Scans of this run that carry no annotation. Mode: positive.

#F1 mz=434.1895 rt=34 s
Abundant [30-100%]: 434.189
Less abundant [10-30%]: 166.084 / 169.097 / 201.068 / 337.272
Low abundance [0-10%]: 127.086 / 159.058 / 207.017 / 207.060 / 222.164

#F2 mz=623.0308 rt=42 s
Abundant [30-100%]: 331.952 / 393.971 / 455.991 / 540.002 / 623.031
Less abundant [10-30%]: 291.940 / 349.964 / 415.977 / 477.992 / 558.021

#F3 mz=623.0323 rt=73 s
Abundant [30-100%]: 287.941 / 290.927 / 291.937 / 331.951 / 455.989 / 475.995 / 477.994 / 540.005 / 558.016 / 623.034

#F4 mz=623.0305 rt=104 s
Abundant [30-100%]: 125.993 / 331.950 / 393.972 / 455.985 / 475.995 / 477.988 / 540.007 / 558.020 / 623.033
Less abundant [10-30%]: 290.928

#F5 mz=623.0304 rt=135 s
Abundant [30-100%]: 331.949 / 393.976 / 415.982 / 455.983 / 540.009 / 623.031
Less abundant [10-30%]: 269.936 / 287.949 / 475.990 / 477.987

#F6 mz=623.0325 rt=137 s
Abundant [30-100%]: 309.956 / 393.972 / 413.976 / 475.995 / 477.993 / 540.007 / 558.013 / 623.033
Less abundant [10-30%]: 333.944 / 415.959

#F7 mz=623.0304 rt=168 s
Abundant [30-100%]: 186.963 / 269.935 / 352.949 / 371.959 / 393.969 / 475.991 / 477.992 / 540.003 / 558.022 / 623.030

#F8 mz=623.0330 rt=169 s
Abundant [30-100%]: 290.928 / 352.936 / 393.976 / 413.980 / 415.975 / 455.985 / 477.987 / 540.008 / 559.021 / 623.033

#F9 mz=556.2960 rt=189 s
Abundant [30-100%]: 213.123
Less abundant [10-30%]: 139.088 / 183.075 / 209.088 / 316.188 / 326.167 / 344.176 / 396.218
Low abundance [0-10%]: 167.080 / 181.097

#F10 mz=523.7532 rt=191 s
Abundant [30-100%]: 217.118
Less abundant [10-30%]: 129.102 / 133.060 / 216.097 / 244.091
Low abundance [0-10%]: 120.064 / 197.169 / 244.130 / 359.116 / 523.753

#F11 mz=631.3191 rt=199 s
Abundant [30-100%]: 136.076 / 235.144 / 263.138 / 302.135 / 631.318
Less abundant [10-30%]: 129.102 / 227.100 / 242.186 / 403.181 / 500.237

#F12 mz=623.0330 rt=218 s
Abundant [30-100%]: 207.066 / 540.007 / 623.029
Less abundant [10-30%]: 163.040 / 229.150 / 286.118 / 331.959 / 353.954 / 477.990 / 558.015

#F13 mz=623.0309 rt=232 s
Abundant [30-100%]: 165.053 / 200.136 / 289.941 / 331.957 / 393.972 / 415.973 / 475.989 / 477.983 / 540.003 / 623.031

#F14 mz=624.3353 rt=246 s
Abundant [30-100%]: 622.028
Less abundant [10-30%]: 540.003
Low abundance [0-10%]: 117.031 / 373.138 / 382.248 / 477.989 / 541.014 / 558.012 / 622.130

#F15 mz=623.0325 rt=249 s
Abundant [30-100%]: 475.999 / 540.009 / 558.017 / 623.033
Less abundant [10-30%]: 455.986 / 477.988

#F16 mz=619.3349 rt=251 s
Abundant [30-100%]: 120.080 / 180.101 / 213.159 / 219.148 / 247.143 / 351.196 / 455.994 / 496.267 / 540.015 / 619.332

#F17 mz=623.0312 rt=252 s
Abundant [30-100%]: 120.083 / 125.992 / 206.970 / 316.119 / 393.973 / 415.972 / 477.994 / 540.008 / 558.008 / 623.027

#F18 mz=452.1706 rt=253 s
Abundant [30-100%]: 136.076 / 165.018 / 167.030 / 315.087 / 317.098
Less abundant [10-30%]: 166.020 / 183.028 / 193.097 / 249.159 / 334.172

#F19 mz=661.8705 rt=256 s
Abundant [30-100%]: 245.113
Less abundant [10-30%]: 246.115 / 298.176 / 496.313
Low abundance [0-10%]: 296.197 / 355.160 / 397.244 / 455.265 / 468.317 / 583.322

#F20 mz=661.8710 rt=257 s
Abundant [30-100%]: 245.113
Less abundant [10-30%]: 397.240 / 496.313 / 661.877
Low abundance [0-10%]: 148.062 / 166.087 / 197.128 / 246.115 / 342.182 / 583.326

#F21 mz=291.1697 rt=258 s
Abundant [30-100%]: 153.018 / 163.038 / 289.071
Less abundant [10-30%]: 135.043 / 154.022
Low abundance [0-10%]: 117.033 / 145.028 / 155.022 / 164.042 / 179.033

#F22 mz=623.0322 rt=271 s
Abundant [30-100%]: 136.076 / 455.987 / 477.990 / 540.004 / 558.018 / 619.405 / 623.032
Less abundant [10-30%]: 120.082 / 351.962 / 411.983

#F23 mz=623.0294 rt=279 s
Abundant [30-100%]: 102.066 / 111.075 / 133.087 / 166.089 / 177.112 / 190.121 / 221.141 / 393.978 / 540.003 / 623.037

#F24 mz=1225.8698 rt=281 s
Abundant [30-100%]: 355.264 / 373.274 / 817.583
Less abundant [10-30%]: 356.266 / 374.277 / 391.284 / 818.586
Low abundance [0-10%]: 337.251 / 357.269 / 819.588

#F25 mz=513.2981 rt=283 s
Abundant [30-100%]: 146.092 / 177.111 / 513.297
Less abundant [10-30%]: 102.067 / 124.080 / 133.088 / 155.099 / 168.107 / 210.114 / 265.168

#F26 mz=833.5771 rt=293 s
Abundant [30-100%]: 353.247 / 354.251 / 371.258 / 372.261 / 389.268 / 407.280 / 425.291
Less abundant [10-30%]: 355.263 / 373.273 / 426.292

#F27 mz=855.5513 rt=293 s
Abundant [30-100%]: 447.272
Less abundant [10-30%]: 448.274 / 855.561
Low abundance [0-10%]: 133.085 / 136.073 / 431.287 / 443.281 / 444.286 / 449.273 / 483.262

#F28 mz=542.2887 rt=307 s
Abundant [30-100%]: 162.113 / 542.290
Less abundant [10-30%]: 163.117
Low abundance [0-10%]: 102.089 / 162.017 / 236.156 / 339.170 / 483.213

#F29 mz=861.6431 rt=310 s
Abundant [30-100%]: 381.314 / 399.325 / 417.336 / 453.357
Less abundant [10-30%]: 253.195 / 355.260 / 382.316 / 400.328 / 435.347 / 454.358

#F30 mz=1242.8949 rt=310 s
Abundant [30-100%]: 355.264 / 373.274 / 426.321 / 834.608 / 835.613
Less abundant [10-30%]: 374.277 / 391.284 / 427.324 / 431.277 / 817.582

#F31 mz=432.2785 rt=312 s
Abundant [30-100%]: 432.281
Less abundant [10-30%]: 121.063
Low abundance [0-10%]: 201.154 / 234.186 / 355.265 / 356.273 / 430.268 / 430.315

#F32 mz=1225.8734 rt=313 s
Abundant [30-100%]: 355.266 / 356.268 / 373.278 / 374.279 / 817.586 / 818.589 / 819.591
Less abundant [10-30%]: 391.284
Low abundance [0-10%]: 357.270 / 375.280

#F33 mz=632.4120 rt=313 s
Abundant [30-100%]: 355.262 / 356.264 / 373.273 / 465.251 / 632.409
Less abundant [10-30%]: 337.253 / 391.283 / 431.274 / 447.241 / 483.260

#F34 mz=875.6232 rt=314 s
Abundant [30-100%]: 355.263 / 373.273 / 413.305 / 431.314 / 470.383
Less abundant [10-30%]: 356.264 / 399.325 / 414.309 / 417.335 / 875.625

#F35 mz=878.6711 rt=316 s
Abundant [30-100%]: 355.264 / 381.316 / 399.325 / 400.327 / 417.336 / 470.384 / 471.386
Less abundant [10-30%]: 382.317 / 418.338 / 861.646

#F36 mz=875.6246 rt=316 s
Abundant [30-100%]: 381.315 / 399.326 / 417.336 / 470.383
Less abundant [10-30%]: 355.263 / 373.272 / 400.324 / 471.384 / 861.643 / 862.643

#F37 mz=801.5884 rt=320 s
Abundant [30-100%]: 355.263 / 356.266 / 357.277 / 373.273
Less abundant [10-30%]: 358.280 / 374.277 / 391.284 / 410.324
Low abundance [0-10%]: 245.153 / 392.288

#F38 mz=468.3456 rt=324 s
Abundant [30-100%]: 413.304 / 414.309 / 431.313
Less abundant [10-30%]: 133.104 / 183.113 / 185.130 / 199.149 / 213.161 / 367.300 / 432.317

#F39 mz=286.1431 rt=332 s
Abundant [30-100%]: 201.053 / 286.143
Less abundant [10-30%]: 115.052 / 135.045 / 143.049 / 171.044 / 202.060
Low abundance [0-10%]: 151.099 / 159.043 / 172.046

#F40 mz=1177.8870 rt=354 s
Abundant [30-100%]: 357.282 / 358.285 / 375.290 / 785.596 / 786.600
Less abundant [10-30%]: 339.269 / 359.285 / 393.300 / 787.602
Low abundance [0-10%]: 749.572

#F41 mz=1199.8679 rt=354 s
Abundant [30-100%]: 415.283 / 807.574
Less abundant [10-30%]: 416.286 / 433.293 / 808.578
Low abundance [0-10%]: 357.279 / 358.281 / 417.286 / 434.295 / 809.581

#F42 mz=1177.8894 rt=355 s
Abundant [30-100%]: 357.281 / 358.285 / 375.290 / 785.596 / 786.599 / 787.600
Less abundant [10-30%]: 339.269 / 359.286 / 393.300 / 749.573

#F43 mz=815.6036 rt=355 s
Abundant [30-100%]: 369.279 / 387.290
Less abundant [10-30%]: 337.254 / 370.282 / 388.293 / 405.300 / 423.310
Low abundance [0-10%]: 319.242 / 357.279 / 406.304

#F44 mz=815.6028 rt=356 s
Abundant [30-100%]: 369.279 / 370.281 / 387.290
Less abundant [10-30%]: 337.251 / 357.277 / 388.292 / 405.299 / 423.310
Low abundance [0-10%]: 159.115 / 319.240

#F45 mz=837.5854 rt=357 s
Abundant [30-100%]: 445.291 / 446.294
Less abundant [10-30%]: 357.278 / 441.336
Low abundance [0-10%]: 163.148 / 370.284 / 403.276 / 440.344 / 443.290 / 463.298

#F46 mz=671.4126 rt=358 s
Abundant [30-100%]: 671.414
Less abundant [10-30%]: 157.050
Low abundance [0-10%]: 158.053 / 175.058 / 357.275

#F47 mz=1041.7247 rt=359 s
Abundant [30-100%]: 175.060
Less abundant [10-30%]: 157.050 / 176.064 / 357.276
Low abundance [0-10%]: 127.037 / 158.053 / 375.280 / 393.259 / 567.345 / 671.413

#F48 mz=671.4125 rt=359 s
Abundant [30-100%]: 671.415
Less abundant [10-30%]: 175.063
Low abundance [0-10%]: 357.283

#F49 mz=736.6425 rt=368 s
Abundant [30-100%]: 282.278 / 300.288
Less abundant [10-30%]: 283.283 / 301.294
Low abundance [0-10%]: 211.206 / 252.266 / 282.323 / 302.299 / 349.240 / 367.297

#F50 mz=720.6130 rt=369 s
Abundant [30-100%]: 282.279 / 283.284 / 300.289
Less abundant [10-30%]: 264.265 / 301.293
Low abundance [0-10%]: 184.072 / 252.269 / 284.295 / 331.191 / 720.614

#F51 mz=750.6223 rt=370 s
Abundant [30-100%]: 282.279 / 300.290
Less abundant [10-30%]: 252.269 / 283.283 / 301.293
Low abundance [0-10%]: 211.206 / 264.265 / 284.287 / 302.291 / 748.608

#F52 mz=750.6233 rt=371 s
Abundant [30-100%]: 282.280 / 300.290
Less abundant [10-30%]: 252.267 / 283.277 / 301.291
Low abundance [0-10%]: 163.061 / 264.271 / 303.047 / 349.196 / 507.297

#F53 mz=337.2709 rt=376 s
Abundant [30-100%]: 335.253 / 337.268
Less abundant [10-30%]: 151.075 / 297.149

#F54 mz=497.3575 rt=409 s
Abundant [30-100%]: 184.072 / 497.353
Low abundance [0-10%]: 104.104 / 124.999 / 135.115 / 285.074 / 439.354 / 457.361 / 479.337 / 495.340

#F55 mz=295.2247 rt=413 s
Abundant [30-100%]: 295.224
Less abundant [10-30%]: 247.243 / 265.252
Low abundance [0-10%]: 109.100 / 163.146 / 214.938 / 216.979 / 219.212 / 252.957 / 256.003

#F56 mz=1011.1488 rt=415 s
Abundant [30-100%]: 518.322
Less abundant [10-30%]: 104.107 / 459.247 / 519.325
Low abundance [0-10%]: 460.252 / 496.338 / 510.350 / 515.317 / 763.479 / 1011.151

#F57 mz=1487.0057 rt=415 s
Abundant [30-100%]: 496.341 / 991.671
Less abundant [10-30%]: 497.344 / 992.674 / 993.671
Low abundance [0-10%]: 104.106 / 498.347 / 499.349 / 599.433 / 1487.023

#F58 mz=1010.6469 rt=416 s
Abundant [30-100%]: 518.321
Less abundant [10-30%]: 104.106 / 459.250 / 519.324
Low abundance [0-10%]: 105.110 / 460.249 / 496.339 / 515.809 / 520.330 / 763.475

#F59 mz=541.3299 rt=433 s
Abundant [30-100%]: 104.107 / 146.982 / 339.289 / 485.262
Less abundant [10-30%]: 486.265 / 539.319 / 541.332
Low abundance [0-10%]: 240.032 / 441.235 / 504.348

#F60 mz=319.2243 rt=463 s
Abundant [30-100%]: 319.224
Low abundance [0-10%]: 317.199

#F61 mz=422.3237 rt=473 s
Abundant [30-100%]: 422.323
Low abundance [0-10%]: 136.928

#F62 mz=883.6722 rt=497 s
Abundant [30-100%]: 436.339 / 470.324
Less abundant [10-30%]: 437.342 / 471.328
Low abundance [0-10%]: 188.065 / 323.254 / 438.346 / 441.377 / 472.331 / 473.330

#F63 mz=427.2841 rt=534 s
Abundant [30-100%]: 120.081 / 166.086 / 427.282
Less abundant [10-30%]: 261.220
Low abundance [0-10%]: 103.053 / 121.084 / 145.097 / 149.059 / 167.089 / 243.209

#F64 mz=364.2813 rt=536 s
Abundant [30-100%]: 364.278
Less abundant [10-30%]: 317.193 / 319.149 / 342.166 / 362.277

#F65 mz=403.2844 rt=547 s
Abundant [30-100%]: 403.284
Less abundant [10-30%]: 121.065
Low abundance [0-10%]: 109.099 / 122.069 / 138.090 / 139.094 / 307.281 / 400.325 / 401.323

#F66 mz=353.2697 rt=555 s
Abundant [30-100%]: 353.267
Less abundant [10-30%]: 351.229
Low abundance [0-10%]: 145.100 / 243.209 / 261.222 / 263.237 / 331.309 / 337.274

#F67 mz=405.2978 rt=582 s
Abundant [30-100%]: 405.297
Less abundant [10-30%]: 403.280
Low abundance [0-10%]: 367.198 / 386.250 / 403.182

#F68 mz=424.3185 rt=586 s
Abundant [30-100%]: 155.008 / 179.142 / 333.277 / 334.273 / 422.270 / 424.321
Less abundant [10-30%]: 133.106 / 277.214 / 422.341

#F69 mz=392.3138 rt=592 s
Abundant [30-100%]: 392.313
Less abundant [10-30%]: 391.288
Low abundance [0-10%]: 392.378

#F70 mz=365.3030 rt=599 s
Abundant [30-100%]: 365.303
Less abundant [10-30%]: 363.287

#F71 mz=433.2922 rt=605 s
Abundant [30-100%]: 433.293
Less abundant [10-30%]: 166.086
Low abundance [0-10%]: 120.081 / 121.084 / 131.045 / 149.062 / 167.089 / 265.249 / 431.315

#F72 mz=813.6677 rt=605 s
Abundant [30-100%]: 184.073 / 418.328 / 419.333 / 452.313 / 453.320
Less abundant [10-30%]: 204.087
Low abundance [0-10%]: 188.067 / 264.266 / 454.322 / 811.587

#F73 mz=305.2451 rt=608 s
Abundant [30-100%]: 305.244
Low abundance [0-10%]: 265.252

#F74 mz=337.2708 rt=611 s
Abundant [30-100%]: 337.269
Less abundant [10-30%]: 335.253
Low abundance [0-10%]: 185.005 / 189.007 / 279.231 / 335.308

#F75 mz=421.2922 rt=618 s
Abundant [30-100%]: 421.293
Low abundance [0-10%]: 171.116 / 339.182 / 340.188 / 403.329

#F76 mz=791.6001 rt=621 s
Abundant [30-100%]: 393.297
Less abundant [10-30%]: 184.073 / 394.301 / 421.290
Low abundance [0-10%]: 111.041 / 305.244 / 339.288 / 395.305 / 422.296 / 457.228

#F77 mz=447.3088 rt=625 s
Abundant [30-100%]: 447.309
Low abundance [0-10%]: 447.152

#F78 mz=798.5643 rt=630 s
Abundant [30-100%]: 184.074
Less abundant [10-30%]: 780.560 / 781.559
Low abundance [0-10%]: 125.001 / 185.077 / 339.286 / 399.275 / 795.514

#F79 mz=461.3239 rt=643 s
Abundant [30-100%]: 461.326

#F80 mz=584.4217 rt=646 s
Abundant [30-100%]: 299.139
Less abundant [10-30%]: 286.129 / 300.142 / 301.153
Low abundance [0-10%]: 159.113 / 171.115 / 213.096 / 302.160 / 504.356 / 584.415

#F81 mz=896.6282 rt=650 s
Abundant [30-100%]: 572.524 / 573.528
Less abundant [10-30%]: 264.269 / 282.279 / 554.513 / 555.514
Low abundance [0-10%]: 272.257 / 283.282 / 300.288 / 574.529

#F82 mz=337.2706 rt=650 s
Abundant [30-100%]: 337.270
Less abundant [10-30%]: 171.138 / 335.254
Low abundance [0-10%]: 123.082 / 140.108 / 263.237 / 317.291

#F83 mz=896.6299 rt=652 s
Abundant [30-100%]: 282.279 / 554.513 / 572.524 / 573.528
Less abundant [10-30%]: 264.268 / 300.287 / 536.499 / 555.520
Low abundance [0-10%]: 272.258 / 574.531

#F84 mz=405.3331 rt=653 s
Abundant [30-100%]: 405.332
Less abundant [10-30%]: 155.011
Low abundance [0-10%]: 166.085 / 389.335 / 403.315

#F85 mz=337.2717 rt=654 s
Abundant [30-100%]: 337.271
Less abundant [10-30%]: 335.254
Low abundance [0-10%]: 119.086 / 121.100 / 139.085 / 149.137 / 179.144 / 179.173 / 263.236 / 309.314

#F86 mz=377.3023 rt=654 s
Abundant [30-100%]: 377.301
Low abundance [0-10%]: 375.245

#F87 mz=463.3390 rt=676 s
Abundant [30-100%]: 463.340
Low abundance [0-10%]: 442.366

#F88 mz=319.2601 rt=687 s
Abundant [30-100%]: 319.259
Low abundance [0-10%]: 317.124

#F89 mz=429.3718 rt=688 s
Abundant [30-100%]: 429.373
Low abundance [0-10%]: 107.085 / 137.128 / 147.114 / 159.116 / 161.095 / 173.129 / 253.192 / 393.347 / 411.360

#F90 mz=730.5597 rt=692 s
Abundant [30-100%]: 184.073 / 412.284
Less abundant [10-30%]: 209.135 / 227.142 / 319.237 / 337.256 / 413.287 / 430.298
Low abundance [0-10%]: 338.255 / 727.516

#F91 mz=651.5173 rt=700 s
Abundant [30-100%]: 651.520
Less abundant [10-30%]: 147.118 / 353.249 / 355.263
Low abundance [0-10%]: 135.116 / 242.280 / 282.281 / 508.509 / 635.514 / 649.474

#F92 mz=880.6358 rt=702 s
Abundant [30-100%]: 538.517 / 556.529
Less abundant [10-30%]: 272.259 / 284.294 / 520.511 / 539.522 / 557.533
Low abundance [0-10%]: 266.285 / 267.288 / 302.304

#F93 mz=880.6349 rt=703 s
Abundant [30-100%]: 538.519 / 556.529 / 557.532
Less abundant [10-30%]: 266.284 / 272.257 / 284.293 / 520.508 / 539.523 / 558.533
Low abundance [0-10%]: 285.300

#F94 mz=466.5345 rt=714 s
Abundant [30-100%]: 466.534
Low abundance [0-10%]: 466.381

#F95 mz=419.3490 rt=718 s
Abundant [30-100%]: 419.347
Less abundant [10-30%]: 417.374
Low abundance [0-10%]: 149.023 / 201.168

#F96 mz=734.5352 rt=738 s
Abundant [30-100%]: 184.071 / 734.536
Less abundant [10-30%]: 415.300
Low abundance [0-10%]: 187.038 / 313.272 / 381.314 / 416.305 / 454.292 / 455.293 / 731.536

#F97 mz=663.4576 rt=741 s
Abundant [30-100%]: 334.242 / 383.146 / 421.266 / 422.271 / 439.200 / 495.263 / 496.270 / 551.325 / 576.464 / 607.395

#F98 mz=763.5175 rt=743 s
Abundant [30-100%]: 101.070 / 184.073
Less abundant [10-30%]: 102.072 / 185.077 / 760.584 / 761.586
Low abundance [0-10%]: 206.137 / 233.181 / 371.238 / 599.501

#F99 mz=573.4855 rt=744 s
Abundant [30-100%]: 573.484
Low abundance [0-10%]: 95.085 / 165.130 / 245.230 / 263.232 / 265.252 / 277.214

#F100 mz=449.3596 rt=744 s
Abundant [30-100%]: 449.360
Less abundant [10-30%]: 187.039 / 447.351

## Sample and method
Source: Homo sapiens
Instrument: maXis
Study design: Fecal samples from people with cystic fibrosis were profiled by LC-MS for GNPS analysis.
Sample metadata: clinical group: cystic fibrosis; material: feces
Project: CF Fecal study
Accession: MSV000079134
